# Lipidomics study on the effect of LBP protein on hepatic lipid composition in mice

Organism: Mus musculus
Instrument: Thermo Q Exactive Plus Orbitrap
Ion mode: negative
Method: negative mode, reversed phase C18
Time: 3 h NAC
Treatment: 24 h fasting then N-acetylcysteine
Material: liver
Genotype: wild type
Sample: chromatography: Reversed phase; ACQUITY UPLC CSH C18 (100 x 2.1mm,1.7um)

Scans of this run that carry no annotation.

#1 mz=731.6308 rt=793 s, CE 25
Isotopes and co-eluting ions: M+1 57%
strong (>30%): 84.008 646.614
medium (5-30%): 82.953 83.024 301.207 390.374
weak (<5%): 301.242

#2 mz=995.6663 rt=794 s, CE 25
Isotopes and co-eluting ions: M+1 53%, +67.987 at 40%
strong (>30%): 112.985
medium (5-30%): 180.972 799.671

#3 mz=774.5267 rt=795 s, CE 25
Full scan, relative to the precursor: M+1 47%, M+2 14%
strong (>30%): 126.904
medium (5-30%): 127.039
weak (<5%): 301.235

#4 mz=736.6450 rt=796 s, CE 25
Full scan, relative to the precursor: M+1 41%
strong (>30%): 89.023
medium (5-30%): 87.008 88.003 301.209

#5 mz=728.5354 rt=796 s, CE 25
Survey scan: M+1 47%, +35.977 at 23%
strong (>30%): 80.916
medium (5-30%): 78.918 301.213 682.639
weak (<5%): 367.357

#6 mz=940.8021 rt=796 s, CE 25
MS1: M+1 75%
strong (>30%): 221.154 236.105 293.176
medium (5-30%): 112.984 220.146 301.214
weak (<5%): 110.951 279.231

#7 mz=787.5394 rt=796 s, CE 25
strong (>30%): 139.006 741.536
medium (5-30%): 96.959 99.925 115.920 503.307 521.317 741.386 759.548
weak (<5%): 116.927 229.795 280.237 420.186

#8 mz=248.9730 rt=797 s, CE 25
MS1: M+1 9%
strong (>30%): 248.973
medium (5-30%): 112.985

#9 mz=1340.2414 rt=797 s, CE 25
strong (>30%): 646.615
medium (5-30%): 390.374
weak (<5%): 616.605

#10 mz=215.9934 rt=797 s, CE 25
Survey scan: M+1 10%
strong (>30%): 215.993
weak (<5%): 144.008

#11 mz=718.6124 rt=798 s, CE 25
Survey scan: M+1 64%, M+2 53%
strong (>30%): 672.612
medium (5-30%): 172.985 301.229 307.726 496.679 584.895 688.002

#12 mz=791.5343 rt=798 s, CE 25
strong (>30%): 745.531 791.533
medium (5-30%): 103.919 143.034 143.070 283.267 301.204 301.243 327.233 328.236 507.302 703.524 729.535 773.492

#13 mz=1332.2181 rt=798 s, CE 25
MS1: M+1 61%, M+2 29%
strong (>30%): 301.227
medium (5-30%): 121.124 146.921 308.138 1062.887

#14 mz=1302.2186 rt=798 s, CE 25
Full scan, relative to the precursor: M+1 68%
strong (>30%): 1302.223
medium (5-30%): 672.614
weak (<5%): 84.905 208.009 549.933 610.592 654.598 807.674 1284.217

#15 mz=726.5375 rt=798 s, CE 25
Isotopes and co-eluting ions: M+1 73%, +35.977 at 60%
strong (>30%): 78.918
medium (5-30%): 711.533
weak (<5%): 680.636

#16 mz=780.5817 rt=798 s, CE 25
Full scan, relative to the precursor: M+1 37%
strong (>30%): 115.920 158.975
medium (5-30%): 100.933
weak (<5%): 301.221

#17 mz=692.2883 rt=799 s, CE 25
strong (>30%): 646.615
medium (5-30%): 390.373 616.608
weak (<5%): 237.222

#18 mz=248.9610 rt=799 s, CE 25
strong (>30%): 112.985

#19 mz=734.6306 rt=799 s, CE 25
strong (>30%): 112.985
medium (5-30%): 87.008

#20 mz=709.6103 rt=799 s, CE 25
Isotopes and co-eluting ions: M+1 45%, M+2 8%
strong (>30%): 77.896 87.008 144.899 363.122 443.735 461.442 547.993 688.451

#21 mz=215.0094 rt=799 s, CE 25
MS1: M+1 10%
strong (>30%): 215.009
weak (<5%): 214.961 214.971 215.048 215.059 215.128

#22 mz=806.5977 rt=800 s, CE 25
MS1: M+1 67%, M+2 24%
strong (>30%): 115.920 158.975
medium (5-30%): 100.933

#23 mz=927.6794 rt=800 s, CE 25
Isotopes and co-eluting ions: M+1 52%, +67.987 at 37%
strong (>30%): 112.985
medium (5-30%): 799.670
weak (<5%): 228.124

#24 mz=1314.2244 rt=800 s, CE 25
strong (>30%): 620.600 646.617
medium (5-30%): 108.864 219.940 632.832

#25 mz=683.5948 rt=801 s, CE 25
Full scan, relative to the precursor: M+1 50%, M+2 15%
strong (>30%): 112.060 156.041 301.212 301.246 427.029 634.134 683.602

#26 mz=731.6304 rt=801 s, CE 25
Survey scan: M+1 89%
strong (>30%): 84.008 646.616
medium (5-30%): 83.024 108.861 197.217 228.905 228.927 301.220

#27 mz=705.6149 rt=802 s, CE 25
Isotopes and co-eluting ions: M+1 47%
strong (>30%): 84.008 620.599
medium (5-30%): 83.024 88.864 301.225 477.041
weak (<5%): 183.786 360.243

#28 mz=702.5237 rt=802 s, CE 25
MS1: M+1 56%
strong (>30%): 80.916
medium (5-30%): 78.918 301.211

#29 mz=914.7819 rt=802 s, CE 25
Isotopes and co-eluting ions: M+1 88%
strong (>30%): 102.956 221.154 236.105 279.233 293.176 854.662
medium (5-30%): 112.984 220.145 236.080 265.146 367.357 402.397 593.321
weak (<5%): 235.102

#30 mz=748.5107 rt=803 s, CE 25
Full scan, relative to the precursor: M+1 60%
strong (>30%): 126.904
medium (5-30%): 301.224
weak (<5%): 127.039

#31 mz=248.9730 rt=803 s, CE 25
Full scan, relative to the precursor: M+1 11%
strong (>30%): 248.973
medium (5-30%): 112.985

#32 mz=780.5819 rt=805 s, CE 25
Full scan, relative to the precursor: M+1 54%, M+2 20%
strong (>30%): 115.920 158.975
medium (5-30%): 100.932

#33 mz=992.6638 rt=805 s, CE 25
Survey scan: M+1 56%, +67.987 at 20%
strong (>30%): 112.985
medium (5-30%): 180.973

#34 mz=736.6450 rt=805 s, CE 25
strong (>30%): 89.023 112.985
medium (5-30%): 113.988 301.233
weak (<5%): 400.295

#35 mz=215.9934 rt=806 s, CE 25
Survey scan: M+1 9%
strong (>30%): 215.993
weak (<5%): 144.008

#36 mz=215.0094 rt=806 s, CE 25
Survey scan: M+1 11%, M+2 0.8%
strong (>30%): 215.009
weak (<5%): 214.961 214.970 215.048 215.058 215.128

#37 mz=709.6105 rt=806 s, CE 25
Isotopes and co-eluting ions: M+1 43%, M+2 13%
strong (>30%): 87.008 301.207 663.622
medium (5-30%): 341.199 459.473

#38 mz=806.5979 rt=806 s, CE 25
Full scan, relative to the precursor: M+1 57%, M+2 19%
strong (>30%): 115.920 158.975
medium (5-30%): 100.933

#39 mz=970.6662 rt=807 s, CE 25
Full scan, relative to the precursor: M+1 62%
strong (>30%): 115.920 158.975
medium (5-30%): 100.932

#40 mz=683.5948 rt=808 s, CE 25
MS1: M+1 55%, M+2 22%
strong (>30%): 75.882 301.230 383.352 384.356 583.438

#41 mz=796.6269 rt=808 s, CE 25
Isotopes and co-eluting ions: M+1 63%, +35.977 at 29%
strong (>30%): 112.985
medium (5-30%): 84.118 110.938 138.992 215.092 301.207

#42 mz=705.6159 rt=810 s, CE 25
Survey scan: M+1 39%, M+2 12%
strong (>30%): 84.008 301.204 301.244 620.600
medium (5-30%): 283.989

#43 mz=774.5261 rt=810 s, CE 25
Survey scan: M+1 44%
strong (>30%): 126.904

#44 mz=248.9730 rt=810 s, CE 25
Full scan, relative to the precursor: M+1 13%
strong (>30%): 248.973
medium (5-30%): 112.985
weak (<5%): 154.973

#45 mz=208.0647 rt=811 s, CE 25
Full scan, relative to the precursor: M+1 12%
strong (>30%): 208.064
weak (<5%): 144.901 164.107

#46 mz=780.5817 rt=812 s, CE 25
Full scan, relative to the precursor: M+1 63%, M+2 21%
strong (>30%): 115.920 158.975
medium (5-30%): 100.932 112.985 301.202 301.241
weak (<5%): 168.050

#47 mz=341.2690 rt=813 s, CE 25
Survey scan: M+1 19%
strong (>30%): 75.007 239.041 281.087 283.264 297.244 341.271
medium (5-30%): 89.022 144.912 301.211

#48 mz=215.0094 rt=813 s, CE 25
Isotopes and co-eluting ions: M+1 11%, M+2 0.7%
strong (>30%): 215.009
weak (<5%): 214.960 215.127

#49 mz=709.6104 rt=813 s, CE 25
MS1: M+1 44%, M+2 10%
strong (>30%): 75.418 87.655 130.793 211.964 275.014 648.534

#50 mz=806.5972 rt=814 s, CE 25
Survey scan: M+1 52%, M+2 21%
strong (>30%): 115.920 158.975 255.233 301.236 303.232 628.527 719.460 746.569
medium (5-30%): 75.923 283.265 371.256 613.441 738.507 760.612

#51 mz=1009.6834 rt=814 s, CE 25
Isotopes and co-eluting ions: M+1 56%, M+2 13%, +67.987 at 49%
strong (>30%): 112.985
medium (5-30%): 180.972 227.882 279.233 281.248 813.689
weak (<5%): 301.226

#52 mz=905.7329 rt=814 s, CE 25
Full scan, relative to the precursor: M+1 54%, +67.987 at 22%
strong (>30%): 845.711
medium (5-30%): 78.958 168.043
weak (<5%): 93.968 301.203 301.243

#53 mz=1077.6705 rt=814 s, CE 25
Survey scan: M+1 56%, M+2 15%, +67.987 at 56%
strong (>30%): 112.984
medium (5-30%): 79.675 109.618 207.416 227.572 297.489 301.235 851.146

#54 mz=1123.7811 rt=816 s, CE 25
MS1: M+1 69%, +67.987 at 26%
strong (>30%): 1123.783
medium (5-30%): 77.936 166.809 255.232 283.265 303.236 419.255 464.448 479.242

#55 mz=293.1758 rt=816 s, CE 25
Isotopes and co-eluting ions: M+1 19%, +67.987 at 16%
strong (>30%): 221.154 236.105 293.177
medium (5-30%): 193.159 220.146 249.185

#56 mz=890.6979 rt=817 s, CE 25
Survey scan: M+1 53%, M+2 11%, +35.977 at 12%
strong (>30%): 813.685 890.696
medium (5-30%): 134.968 392.221 402.375

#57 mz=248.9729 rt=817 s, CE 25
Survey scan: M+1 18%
strong (>30%): 248.973
medium (5-30%): 112.985

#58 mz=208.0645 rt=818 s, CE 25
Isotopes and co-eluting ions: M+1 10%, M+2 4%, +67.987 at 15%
strong (>30%): 208.064
weak (<5%): 79.956 103.919 118.078 120.113 164.071 164.107

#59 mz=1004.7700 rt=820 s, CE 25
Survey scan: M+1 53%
strong (>30%): 279.233 1004.776
medium (5-30%): 174.954 231.287 283.264 292.036 474.439 670.955

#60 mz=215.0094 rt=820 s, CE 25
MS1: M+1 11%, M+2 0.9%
strong (>30%): 215.009
weak (<5%): 214.961 214.971 215.048 215.058 215.128

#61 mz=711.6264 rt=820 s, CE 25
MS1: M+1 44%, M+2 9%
strong (>30%): 665.629
medium (5-30%): 126.954 170.845 301.236 308.119 340.665 386.266 498.111 624.666

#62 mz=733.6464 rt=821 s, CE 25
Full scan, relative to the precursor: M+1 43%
strong (>30%): 84.008 648.631
medium (5-30%): 83.024 327.997 633.436

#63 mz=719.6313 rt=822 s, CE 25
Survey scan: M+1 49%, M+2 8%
strong (>30%): 84.008 634.619
medium (5-30%): 228.896 228.919 310.749

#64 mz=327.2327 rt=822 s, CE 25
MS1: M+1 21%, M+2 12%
strong (>30%): 283.243 301.203 327.229
medium (5-30%): 144.900 197.234 323.956

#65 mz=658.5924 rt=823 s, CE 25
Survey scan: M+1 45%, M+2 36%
strong (>30%): 147.820 301.202 301.242 373.665 658.593

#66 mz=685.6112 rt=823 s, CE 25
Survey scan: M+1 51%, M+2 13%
strong (>30%): 187.175 246.762 260.183 301.237

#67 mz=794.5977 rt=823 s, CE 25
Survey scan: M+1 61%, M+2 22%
strong (>30%): 115.920 158.975
medium (5-30%): 100.933 301.218 303.232
weak (<5%): 327.063 413.322

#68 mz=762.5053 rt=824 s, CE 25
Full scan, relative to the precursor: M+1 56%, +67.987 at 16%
strong (>30%): 112.985 126.904 255.232 327.233 762.509
medium (5-30%): 139.006 145.176 283.244 301.204 337.833 405.118 424.817 452.279 599.175

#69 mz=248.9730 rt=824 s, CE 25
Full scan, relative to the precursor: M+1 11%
strong (>30%): 248.973
medium (5-30%): 112.985
weak (<5%): 154.973

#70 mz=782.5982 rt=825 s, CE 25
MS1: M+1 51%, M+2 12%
strong (>30%): 115.920 158.975
medium (5-30%): 100.933 142.976 214.960 255.232 279.231 301.216
weak (<5%): 77.095 86.027 112.984 249.121

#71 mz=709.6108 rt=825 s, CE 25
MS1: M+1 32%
strong (>30%): 301.207 663.637
medium (5-30%): 76.998 110.936 122.918 144.891

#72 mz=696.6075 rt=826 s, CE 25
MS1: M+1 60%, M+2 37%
strong (>30%): 650.634
medium (5-30%): 127.031 141.137 162.945 299.976 301.195 301.232 389.686 437.090

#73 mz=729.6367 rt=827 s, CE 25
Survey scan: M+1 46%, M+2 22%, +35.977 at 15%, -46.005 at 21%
strong (>30%): 110.935 182.142 351.208 677.833

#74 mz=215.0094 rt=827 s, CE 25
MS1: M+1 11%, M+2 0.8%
strong (>30%): 215.009
weak (<5%): 214.960 215.048 215.058 215.127

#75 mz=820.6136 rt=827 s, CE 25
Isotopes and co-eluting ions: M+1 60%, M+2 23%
strong (>30%): 115.920 158.975
medium (5-30%): 100.932
weak (<5%): 301.223

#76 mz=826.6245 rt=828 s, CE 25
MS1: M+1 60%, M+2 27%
strong (>30%): 115.920 158.975 303.233
medium (5-30%): 100.933 255.233 301.222 766.539
weak (<5%): 279.232

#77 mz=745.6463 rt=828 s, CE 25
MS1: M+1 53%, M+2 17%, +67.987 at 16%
strong (>30%): 84.008 301.204 301.243 660.632
medium (5-30%): 104.051 111.907 281.248 627.995

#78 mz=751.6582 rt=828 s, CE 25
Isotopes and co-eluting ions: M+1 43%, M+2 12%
strong (>30%): 84.008 89.023 112.984 666.638
medium (5-30%): 83.024 113.031 177.961 292.086

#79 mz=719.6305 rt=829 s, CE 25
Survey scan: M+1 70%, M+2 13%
strong (>30%): 84.008 634.614
medium (5-30%): 83.024 198.151 255.233 276.809

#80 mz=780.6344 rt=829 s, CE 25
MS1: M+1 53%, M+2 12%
strong (>30%): 112.985
weak (<5%): 144.991

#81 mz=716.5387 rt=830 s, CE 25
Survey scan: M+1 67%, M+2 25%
strong (>30%): 80.916
medium (5-30%): 78.918
weak (<5%): 716.545

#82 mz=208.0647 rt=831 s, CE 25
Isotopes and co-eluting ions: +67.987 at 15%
strong (>30%): 208.064
weak (<5%): 124.999 134.165 164.108 179.044

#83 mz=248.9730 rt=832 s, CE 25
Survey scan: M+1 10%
strong (>30%): 248.973
medium (5-30%): 112.985

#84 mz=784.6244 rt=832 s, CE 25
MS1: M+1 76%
strong (>30%): 281.248 309.280 784.631
medium (5-30%): 90.920 144.908 225.888 238.876 256.248 301.207 301.239 337.311 492.344

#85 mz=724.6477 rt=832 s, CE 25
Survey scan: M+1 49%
strong (>30%): 89.023
medium (5-30%): 87.008 88.003 248.961 301.235

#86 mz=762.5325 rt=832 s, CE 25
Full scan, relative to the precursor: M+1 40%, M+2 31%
strong (>30%): 126.904
medium (5-30%): 255.233 283.243 327.233

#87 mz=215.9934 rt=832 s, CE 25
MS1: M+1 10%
strong (>30%): 215.993
weak (<5%): 144.008

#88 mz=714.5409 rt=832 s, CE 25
strong (>30%): 78.918 668.649
medium (5-30%): 279.234

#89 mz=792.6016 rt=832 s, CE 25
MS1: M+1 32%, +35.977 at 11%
strong (>30%): 113.925 156.980
medium (5-30%): 98.938 112.984 157.050 158.893 617.942
weak (<5%): 113.059 157.086 231.284 248.960 301.226 442.847

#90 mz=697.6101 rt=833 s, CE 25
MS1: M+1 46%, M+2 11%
strong (>30%): 78.675 97.453 100.343 110.945 232.461 301.212
medium (5-30%): 83.175 87.661 93.696 149.008 215.417

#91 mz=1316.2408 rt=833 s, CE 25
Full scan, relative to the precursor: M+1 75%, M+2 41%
strong (>30%): 634.615
medium (5-30%): 131.963 168.050 204.012 273.051 301.235 357.318 370.155 472.180
weak (<5%): 163.947 227.967
